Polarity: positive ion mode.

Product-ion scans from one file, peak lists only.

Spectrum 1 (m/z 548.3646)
#mass	Abundance
89.060	100
146.976	24
160.076	25
163.196	31
234.773	26
342.167	26
482.734	29

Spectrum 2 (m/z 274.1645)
#mass	Abundance
55.935	41
65.895	18
91.054	21
115.114	23
174.088	17
195.087	100
218.918	17
244.776	17

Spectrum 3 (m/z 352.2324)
#mass	Abundance
97.065	37
99.044	100
106.044	31
126.150	26
143.048	28
144.096	30
173.901	28
225.827	35

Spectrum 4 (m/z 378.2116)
#mass	Abundance
50.875	22
55.239	21
69.822	19
70.186	100
71.292	19
93.509	20
144.432	23

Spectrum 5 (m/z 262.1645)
#mass	Abundance
69.981	87
72.937	29
90.948	28
100.127	24
180.888	97
196.903	38
208.882	27
214.915	27
224.898	49
226.893	100

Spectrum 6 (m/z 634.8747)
#mass	Abundance
64.958	36
74.013	38
80.947	84
103.981	78
169.985	57
195.087	71
207.057	36
226.273	100
364.088	64
507.694	60

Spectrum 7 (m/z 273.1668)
#mass	Abundance
55.043	1
57.934	1
96.961	1
136.071	1
197.998	1
218.969	1
262.292	1
273.167	100

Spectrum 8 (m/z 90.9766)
#mass	Abundance
55.636	5
68.949	100
68.979	83
71.699	5
77.570	5
82.310	5
83.543	4

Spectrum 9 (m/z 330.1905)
#mass	Abundance
98.984	100

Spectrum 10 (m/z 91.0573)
#mass	Abundance
59.931	12
65.039	39
70.908	1
72.937	1
89.002	22
91.054	100

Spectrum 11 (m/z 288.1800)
#mass	Abundance
62.963	7
75.023	30
79.054	8
129.009	25
139.005	100
141.003	82
174.962	9
176.958	7
194.945	7
196.045	8

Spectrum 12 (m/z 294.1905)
#mass	Abundance
50.019	6
59.049	100
60.902	6
81.892	6
85.920	6
116.966	6
194.119	7
195.105	8
196.045	8
235.831	6

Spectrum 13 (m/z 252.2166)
#mass	Abundance
59.049	36
80.945	10
98.984	100
116.966	27
144.961	22

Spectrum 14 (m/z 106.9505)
#mass	Abundance
52.522	92
53.914	100
69.156	71
71.764	92
76.098	93
79.190	83
86.713	94

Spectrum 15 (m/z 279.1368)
#mass	Abundance
57.070	11
116.966	6
121.029	7
149.023	100
219.057	7
240.964	42
242.944	11
258.974	8
263.980	3

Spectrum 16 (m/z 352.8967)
#mass	Abundance
120.003	100
173.055	76
177.024	91
348.689	19

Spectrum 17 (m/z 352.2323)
#mass	Abundance
55.935	58
66.941	48
70.958	100
99.016	55
151.867	46
196.045	56

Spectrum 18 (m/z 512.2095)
#mass	Abundance
69.933	100
128.862	17
194.116	17
195.104	34
196.046	21

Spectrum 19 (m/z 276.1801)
#mass	Abundance
84.960	22
128.017	25
167.055	100
169.033	27
177.049	23
195.104	34
196.044	23
224.898	51

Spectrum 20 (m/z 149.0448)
#mass	Abundance
65.039	18
73.047	35
75.026	34
80.945	93
91.058	28
93.037	15
98.956	26
116.966	100
121.029	12
139.982	31

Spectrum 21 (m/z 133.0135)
#mass	Abundance
61.011	100
62.990	6
75.026	5
77.006	8
79.021	31
92.900	5
95.016	4
105.070	15
120.978	9
133.014	9

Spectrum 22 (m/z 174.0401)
#mass	Abundance
70.008	9
91.054	4
98.984	100
119.086	5
151.024	10
169.035	35

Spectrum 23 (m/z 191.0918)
#mass	Abundance
69.057	8
80.945	94
98.955	26
116.966	100
139.982	77
144.961	14
151.024	7
167.055	21
167.977	74
169.035	22

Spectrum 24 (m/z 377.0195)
#mass	Abundance
69.026	40
116.963	24
191.037	38
217.052	32
235.062	100
288.949	33
346.936	21
347.939	19
362.968	78
365.954	19

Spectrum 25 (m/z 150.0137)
#mass	Abundance
62.982	61
70.065	100
80.945	40
105.069	35
114.091	81
122.032	59

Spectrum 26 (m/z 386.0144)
#mass	Abundance
69.048	58
70.958	28
80.945	45
116.966	58
141.986	26
142.982	100
187.008	85
243.070	25
257.049	42
313.112	29

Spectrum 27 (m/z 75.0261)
#mass	Abundance
60.003	5
61.982	5
62.990	52
70.610	2
75.026	100

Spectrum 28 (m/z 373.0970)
#mass	Abundance
93.897	11
98.984	12
246.993	14
248.971	100
250.951	71
251.958	52
265.938	50
274.987	19
293.000	12
319.012	12

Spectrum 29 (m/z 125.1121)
#mass	Abundance
55.935	28
70.069	56
79.949	35
84.960	72
102.948	54
106.073	29
107.079	24
114.971	74
115.970	100
125.112	100

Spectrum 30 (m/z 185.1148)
#mass	Abundance
53.939	24
55.935	9
56.943	51
69.925	10
72.937	30
113.964	100
116.972	10
117.979	9
131.974	44
185.115	43

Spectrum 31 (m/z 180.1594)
#mass	Abundance
78.950	34
79.054	5
79.949	16
91.055	4
93.070	4
114.971	100
123.068	4
128.986	9
137.987	26
138.986	29

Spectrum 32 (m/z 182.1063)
#mass	Abundance
80.945	57
98.956	19
105.034	14
114.948	8
116.966	100
130.982	31
132.959	11
139.982	71
155.975	10
156.998	11

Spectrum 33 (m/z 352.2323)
#mass	Abundance
61.072	16
69.967	100
128.971	15
194.117	24
195.071	30
195.104	25

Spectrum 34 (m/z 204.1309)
#mass	Abundance
85.029	100

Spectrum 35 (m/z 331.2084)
#mass	Abundance
98.984	55
194.117	3
195.104	2
195.138	2
196.045	2
331.209	100
